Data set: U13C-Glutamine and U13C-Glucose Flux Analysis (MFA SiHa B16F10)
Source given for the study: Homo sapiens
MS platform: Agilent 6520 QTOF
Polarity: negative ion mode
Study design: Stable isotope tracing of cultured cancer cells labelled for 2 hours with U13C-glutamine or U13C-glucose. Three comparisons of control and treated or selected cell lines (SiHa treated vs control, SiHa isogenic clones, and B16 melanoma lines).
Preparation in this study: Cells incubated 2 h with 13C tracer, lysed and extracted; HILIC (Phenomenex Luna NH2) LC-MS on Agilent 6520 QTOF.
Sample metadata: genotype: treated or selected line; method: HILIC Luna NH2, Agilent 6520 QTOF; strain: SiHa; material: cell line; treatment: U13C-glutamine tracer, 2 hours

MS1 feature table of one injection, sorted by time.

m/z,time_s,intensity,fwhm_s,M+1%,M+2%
134.973,1136,1.5e3,121,-,-
440.949,1137,2.5e3,21,-,-
431.831,1137,1.1e3,34,-,-
374.859,1138,1.7e3,29,-,-
236.865,1139,1.8e3,35,-,-
193.051,1139,1.6e3,10,-,-
330.993,1139,1.1e3,31,-,-
500.841,1139,1.0e3,36,-,-
432.828,1139,9.8e2,44,-,-
413.835,1140,1.2e3,6,-,-
288.910,1141,2.1e3,80,-,-
272.932,1141,1.0e3,7,-,-
257.924,1142,2.6e3,10,-,-
457.835,1142,1.0e3,30,-,-
176.983,1143,1.9e3,65,-,-
441.874,1143,1.2e3,65,-,-
196.909,1144,2.8e3,17,-,-
312.898,1144,2.6e3,43,-,-
312.986,1144,1.9e3,93,32,-
346.057,1144,1.8e3,13,-,-
348.851,1145,1.9e3,93,22,-
480.971,1145,1.5e3,21,-,-
254.956,1145,1.3e3,7,-,-
485.974,1145,1.2e3,16,-,-
448.004,1146,3.1e3,20,-,-
311.094,1146,1.5e3,23,-,-
275.107,1146,1.5e3,54,-,-
432.265,1146,1.3e3,32,-,-
264.008,1146,1.3e3,44,-,-
233.046,1147,1.7e3,14,-,-
275.110,1147,1.2e3,17,-,-
235.111,1147,1.2e3,37,-,-
353.858,1148,1.9e3,49,-,-
581.972,1148,1.2e3,17,-,-
250.872,1148,9.8e2,26,-,-
346.054,1149,2.1e3,20,-,-
408.821,1149,1.3e3,9,-,-
956.974,1149,9.9e2,52,-,-
358.877,1150,1.1e3,17,-,-
581.977,1150,1.0e3,19,-,-
176.931,1151,2.1e3,25,-,-
330.848,1152,2.5e3,74,-,-
264.010,1152,1.6e3,35,-,-
514.946,1152,1.2e3,60,-,-
442.865,1152,1.1e3,7,-,-
308.839,1153,2.6e3,143,-,-
94.982,1153,2.3e3,213,-,-
348.856,1153,1.9e3,13,-,-
254.904,1153,1.8e3,10,-,-
440.941,1153,1.1e3,6,-,-
413.842,1153,1.1e3,9,-,-
364.890,1154,1.7e3,58,30,-
368.805,1154,1.5e3,8,-,-
259.922,1155,2.0e3,108,-,-
176.934,1155,1.9e3,14,-,-
271.100,1155,1.5e3,28,-,-
285.099,1156,1.7e3,37,-,-
255.233,1156,1.2e3,43,-,-
473.289,1156,1.2e3,76,-,-
461.293,1156,1.1e3,21,-,-
447.277,1159,1.3e3,9,-,-
254.904,1160,2.1e3,5,-,-
272.927,1160,1.2e3,7,-,-
288.915,1161,1.8e3,8,-,-
433.291,1161,1.6e3,5,-,-
413.874,1161,1.2e3,8,-,-
399.863,1161,9.9e2,49,-,-
248.974,1162,1.9e3,73,-,-
368.809,1162,1.5e3,19,-,-
271.097,1162,1.3e3,11,-,-
350.853,1162,1.0e3,15,-,-
254.959,1163,1.7e3,66,-,-
128.036,1163,1.5e3,23,-,-
330.996,1163,1.2e3,43,-,-
211.917,1164,1.4e3,8,-,-
425.038,1164,1.2e3,17,-,-
254.900,1165,1.7e3,9,-,-
328.058,1165,1.6e3,14,-,-
423.043,1165,1.3e3,11,-,-
329.091,1165,1.1e3,18,-,-
111.012,1165,1.1e3,17,-,-
459.308,1165,1.1e3,28,-,-
380.002,1166,1.9e3,14,-,-
308.075,1166,1.5e3,6,-,-
272.091,1166,1.4e3,15,-,-
305.061,1166,1.1e3,24,-,-
146.039,1166,1.1e3,9,-,-
345.020,1166,1.1e3,28,-,-
172.063,1167,3.1e3,22,-,-
196.062,1167,2.8e3,19,-,-
284.042,1167,2.5e3,21,-,-
211.516,1167,1.7e3,14,-,-
146.042,1167,1.4e3,21,-,-
324.076,1167,1.2e3,23,-,-
577.241,1167,1.1e3,19,-,-
417.956,1167,1.1e3,16,-,-
395.974,1168,2.4e3,22,-,-
502.014,1168,2.4e3,19,37,-
208.072,1168,1.5e3,75,-,-
866.858,1168,1.3e3,25,-,-
176.929,1169,1.7e3,4,-,-
285.099,1169,1.4e3,52,-,-
330.850,1170,2.6e3,13,-,-
211.915,1170,1.6e3,84,-,-
423.038,1170,1.6e3,20,-,-
705.993,1170,1.6e3,102,-,-
177.041,1170,1.5e3,7,-,-
415.872,1170,1.3e3,39,-,-
275.882,1170,1.2e3,43,-,-
276.930,1170,1.0e3,23,-,-
328.054,1171,1.8e3,17,-,-
866.356,1171,1.7e3,31,-,-
311.090,1171,1.3e3,49,-,-
413.846,1172,1.3e3,7,-,-
236.864,1173,1.5e3,29,-,-
289.064,1173,1.1e3,19,-,-
211.077,1173,1.0e3,20,-,-
275.106,1174,1.1e3,11,-,-
116.928,1174,1.1e3,25,-,-
461.291,1176,1.3e3,49,-,-
433.295,1178,1.6e3,23,-,-
419.090,1179,1.6e3,34,-,-
432.835,1179,1.3e3,13,-,-
473.293,1179,1.0e3,35,-,-
390.825,1179,1.0e3,11,-,-
376.945,1180,1.6e3,20,-,-
368.811,1180,1.5e3,11,-,-
252.869,1180,1.2e3,44,-,-
265.006,1181,1.1e3,42,-,-
208.936,1182,2.6e3,121,-,-
374.855,1182,1.8e3,40,-,-
348.851,1183,1.8e3,7,-,-
176.933,1183,1.7e3,16,-,-
275.110,1183,1.4e3,31,-,-
216.054,1184,1.2e3,5,-,-
261.129,1184,1.0e3,20,-,-
442.871,1185,1.6e3,59,32,32
295.890,1185,1.4e3,41,-,-
475.305,1185,1.2e3,13,-,-
399.866,1185,1.1e3,15,-,-
330.847,1186,2.9e3,32,-,-
192.954,1186,1.8e3,16,-,-
275.884,1186,1.4e3,6,-,-
276.880,1186,1.4e3,44,-,-
193.054,1186,1.3e3,30,-,-
146.033,1186,1.1e3,6,-,-
459.313,1187,1.0e3,7,-,-
368.806,1189,1.7e3,30,-,-
416.871,1189,1.4e3,34,32,-
287.915,1189,1.1e3,32,-,-
364.890,1190,1.6e3,57,-,-
344.032,1190,1.1e3,29,-,-
390.818,1190,1.0e3,15,-,-
198.955,1191,1.1e3,15,-,-
317.894,1192,1.0e3,27,-,-
479.973,1193,1.4e3,24,-,-
517.852,1193,1.3e3,59,-,-
880.023,1193,1.2e3,174,-,-
308.078,1194,2.6e3,97,-,-
271.882,1195,2.1e3,120,-,-
276.877,1196,1.6e3,9,-,-
475.303,1196,1.1e3,23,-,-
413.826,1197,1.9e3,58,-,-
98.952,1197,1.1e3,6,-,-
264.010,1198,1.8e3,27,-,-
337.065,1198,1.1e3,22,-,-
116.927,1198,1.0e3,74,-,-
432.831,1199,1.3e3,34,-,-
235.924,1199,1.0e3,104,-,-
249.020,1200,1.4e3,19,-,-
252.872,1200,1.3e3,27,-,-
443.020,1200,1.0e3,22,-,-
233.045,1201,1.7e3,11,-,-
193.055,1201,1.4e3,21,-,-
517.856,1202,1.8e3,10,-,-
382.547,1202,1.7e3,22,-,-
318.149,1202,1.1e3,72,-,-
295.892,1202,1.1e3,17,-,-
255.234,1202,1.0e3,13,-,-
176.981,1203,1.6e3,29,-,-
432.835,1203,1.5e3,9,42,-
390.814,1203,1.1e3,20,-,-
177.040,1204,1.5e3,10,-,-
744.084,1204,1.1e3,22,-,-
175.957,1207,1.3e3,12,-,-
265.006,1207,1.2e3,25,-,-
452.827,1207,1.1e3,10,-,-
254.901,1208,1.9e3,18,-,-
446.774,1208,1.1e3,16,-,-
196.996,1210,1.6e3,37,-,-
314.887,1210,1.4e3,6,-,-
356.846,1210,1.2e3,29,-,-
191.021,1211,1.8e3,49,-,-
461.290,1211,1.1e3,36,-,-
174.060,1212,2.3e3,114,-,-
332.870,1212,1.2e3,15,-,-
319.890,1212,1.0e3,35,-,-
392.840,1212,1.0e3,21,-,-
348.856,1213,2.5e3,74,-,-
176.931,1213,2.1e3,55,-,-
312.985,1214,1.8e3,25,-,-
296.884,1215,1.0e3,64,-,-
312.987,1216,2.1e3,68,-,-
514.949,1216,1.2e3,18,-,-
193.904,1216,1.1e3,166,-,-
413.826,1217,2.6e3,14,-,-
413.874,1217,2.2e3,12,-,-
433.293,1217,1.6e3,59,-,-
295.887,1219,1.3e3,15,-,-
216.915,1219,1.0e3,11,-,-
255.238,1219,9.8e2,4,-,-
275.881,1221,1.6e3,42,-,-
275.109,1221,1.2e3,22,-,-
248.871,1222,2.5e3,42,-,-
550.767,1222,1.7e3,72,-,-
276.883,1222,1.5e3,14,-,-
249.020,1222,1.5e3,12,-,-
452.825,1222,1.2e3,12,-,-
208.935,1224,2.4e3,37,-,-
312.985,1224,2.1e3,23,-,-
368.808,1224,1.8e3,10,-,-
195.034,1225,2.0e3,48,-,-
272.091,1226,1.8e3,94,-,-
295.893,1226,1.3e3,19,-,-
449.103,1227,1.6e3,12,-,-
176.982,1227,1.6e3,12,-,-
248.973,1227,1.4e3,66,-,-
265.007,1227,1.2e3,12,-,-
340.899,1227,9.9e2,31,-,-
311.094,1229,1.4e3,30,-,-
595.783,1229,1.4e3,33,-,-
276.928,1229,1.1e3,5,-,-
403.557,1229,1.1e3,6,-,-
657.796,1229,1.1e3,7,-,-
198.956,1229,1.0e3,34,-,-
449.108,1230,1.6e3,15,-,-
272.930,1230,1.2e3,7,-,-
475.304,1230,1.2e3,42,-,-
236.865,1230,1.1e3,11,-,-
288.910,1231,2.0e3,20,-,-
442.867,1231,1.7e3,8,39,-
368.811,1231,1.4e3,17,-,-
193.055,1231,1.4e3,49,-,-
319.887,1231,1.1e3,15,-,-
338.983,1232,1.5e3,11,-,-
368.805,1232,1.4e3,78,-,-
705.987,1233,1.2e3,26,-,-
373.865,1233,1.1e3,87,-,-
330.997,1234,1.7e3,74,-,-
551.802,1234,1.1e3,12,-,-
514.948,1235,1.4e3,217,-,-
150.944,1236,1.6e3,47,-,-
340.894,1236,1.1e3,10,-,-
255.233,1236,1.0e3,25,-,-
195.035,1237,2.2e3,8,-,-
505.980,1237,1.1e3,21,-,-
252.870,1237,9.9e2,32,-,-
408.823,1238,1.7e3,71,-,-
449.290,1238,1.7e3,238,-,-
410.564,1238,1.1e3,23,-,-
356.849,1238,1.1e3,44,-,-
275.884,1239,1.8e3,14,-,-
492.799,1239,1.5e3,73,-,-
473.287,1239,1.0e3,35,-,-
535.081,1239,9.8e2,24,-,-
630.791,1240,1.2e3,17,-,-
403.558,1240,1.1e3,11,-,-
516.806,1242,1.3e3,20,-,-
613.789,1242,1.2e3,17,-,-
350.854,1242,1.2e3,38,-,-
390.962,1242,1.1e3,31,-,-
296.883,1242,1.1e3,32,-,-
520.849,1243,2.7e3,25,-,-
432.264,1243,1.3e3,139,-,-
423.991,1243,1.1e3,10,-,-
220.886,1243,1.1e3,20,-,-
235.923,1243,1.0e3,30,-,-
254.906,1244,2.3e3,66,-,-
432.832,1244,2.2e3,48,-,-
560.808,1244,1.6e3,16,-,-
312.838,1244,1.4e3,21,-,-
192.071,1244,1.3e3,73,-,-
381.904,1244,1.1e3,22,-,-
320.886,1244,1.1e3,24,-,-
157.124,1244,9.9e2,61,-,-
541.932,1245,2.6e3,24,-,-
177.037,1245,1.6e3,58,-,-
196.994,1245,1.5e3,52,-,-
423.997,1245,1.4e3,20,-,-
254.960,1245,1.4e3,25,-,-
322.046,1245,1.0e3,14,-,-
275.881,1246,1.9e3,13,-,-
557.889,1246,1.6e3,21,-,-
332.872,1246,1.3e3,9,-,-
399.864,1247,2.8e3,42,-,-
295.890,1247,1.9e3,93,-,-
595.792,1247,1.6e3,9,-,-
350.913,1247,1.0e3,14,-,-
503.959,1248,3.0e3,17,-,-
478.836,1248,1.4e3,27,-,-
168.965,1248,1.3e3,9,-,-
734.768,1248,1.1e3,36,-,-
356.996,1249,2.0e3,25,-,-
550.769,1249,1.6e3,15,-,-
452.822,1249,1.3e3,22,-,-
230.862,1249,1.2e3,24,-,-
401.011,1249,1.0e3,18,-,-
275.882,1250,2.1e3,41,-,-
264.008,1250,1.9e3,104,-,-
191.021,1250,1.4e3,20,-,-
176.933,1251,1.7e3,9,-,-
358.880,1251,1.3e3,79,-,-
452.827,1251,1.1e3,35,-,-
271.098,1252,1.5e3,105,-,-
700.795,1252,1.3e3,11,57,-
362.901,1252,1.3e3,25,-,-
554.817,1253,1.5e3,81,-,-
332.878,1253,1.2e3,11,-,-
705.987,1253,1.1e3,7,-,-
320.889,1254,1.3e3,26,-,-
350.856,1254,1.2e3,8,-,-
372.964,1255,1.2e3,19,-,-
613.784,1255,1.1e3,22,63,-
434.972,1256,1.7e3,73,-,-
176.981,1256,1.4e3,30,-,-
551.823,1256,1.0e3,5,-,-
249.017,1257,1.2e3,23,-,-
323.029,1258,2.0e3,16,-,-
176.935,1258,1.7e3,13,-,-
381.909,1258,1.5e3,22,-,-
502.953,1258,1.1e3,17,-,-
256.959,1258,9.9e2,28,-,-
461.287,1258,9.9e2,36,-,-
523.929,1259,2.0e3,28,-,-
597.822,1259,1.7e3,59,-,-
254.911,1259,1.6e3,10,-,-
621.826,1259,1.6e3,14,-,-
311.090,1259,1.5e3,25,-,-
265.007,1259,1.1e3,22,-,-
598.824,1259,1.1e3,22,-,-
564.908,1260,2.7e3,20,-,-
406.005,1260,2.0e3,22,-,-
285.097,1260,1.6e3,60,-,-
582.875,1260,1.4e3,7,-,-
433.292,1260,1.3e3,37,-,-
236.907,1260,1.1e3,9,-,-
175.955,1260,1.1e3,8,-,-
404.999,1261,2.0e3,17,-,-
462.965,1261,1.5e3,27,-,-
516.833,1261,1.2e3,9,-,-
134.974,1261,1.1e3,72,-,-
956.975,1261,1.1e3,61,-,-
447.273,1261,1.0e3,29,-,-
620.896,1262,2.2e3,20,-,-
526.925,1262,2.2e3,25,-,-
276.929,1262,1.3e3,12,-,-
438.888,1262,1.1e3,17,-,-
330.845,1263,2.0e3,9,-,-
541.948,1263,1.4e3,21,-,-
444.953,1264,2.2e3,26,-,-
384.985,1264,2.1e3,24,-,-
252.923,1264,1.8e3,17,-,-
560.938,1264,1.8e3,15,-,-
340.898,1264,1.6e3,36,-,-
330.994,1264,1.2e3,23,-,-
390.966,1264,1.2e3,31,-,-
605.910,1265,1.0e3,8,-,-
716.767,1265,1.0e3,18,-,-
560.932,1266,1.8e3,23,-,-
484.880,1266,1.4e3,19,-,-
276.882,1267,1.9e3,10,-,-
275.106,1267,1.3e3,18,-,-
734.776,1267,1.2e3,24,-,-
489.990,1267,9.8e2,5,-,-
638.911,1268,2.0e3,24,-,-
176.981,1268,1.2e3,23,-,-
272.941,1268,1.1e3,15,-,-
356.846,1268,1.0e3,5,-,-
78.960,1269,3.1e3,23,-,-
525.931,1269,2.0e3,7,-,-
276.879,1269,2.0e3,37,-,-
372.964,1269,1.3e3,21,-,-
174.058,1270,1.9e3,30,-,-
621.904,1270,1.5e3,18,-,-
687.937,1270,1.2e3,21,-,-
702.808,1270,1.1e3,10,-,-
683.793,1271,2.1e3,18,-,-
529.977,1271,1.6e3,28,-,-
134.047,1271,1.4e3,22,-,-
603.814,1271,1.2e3,15,-,-
625.920,1272,1.7e3,19,-,-
584.956,1272,1.4e3,12,-,-
681.877,1272,1.3e3,21,-,-
554.934,1272,1.0e3,11,-,-
526.934,1272,9.9e2,6,-,-
621.826,1273,2.3e3,212,-,-
449.000,1273,1.6e3,32,-,-
467.978,1273,1.5e3,22,-,-
582.901,1273,1.5e3,14,-,-
489.993,1273,1.2e3,13,-,-
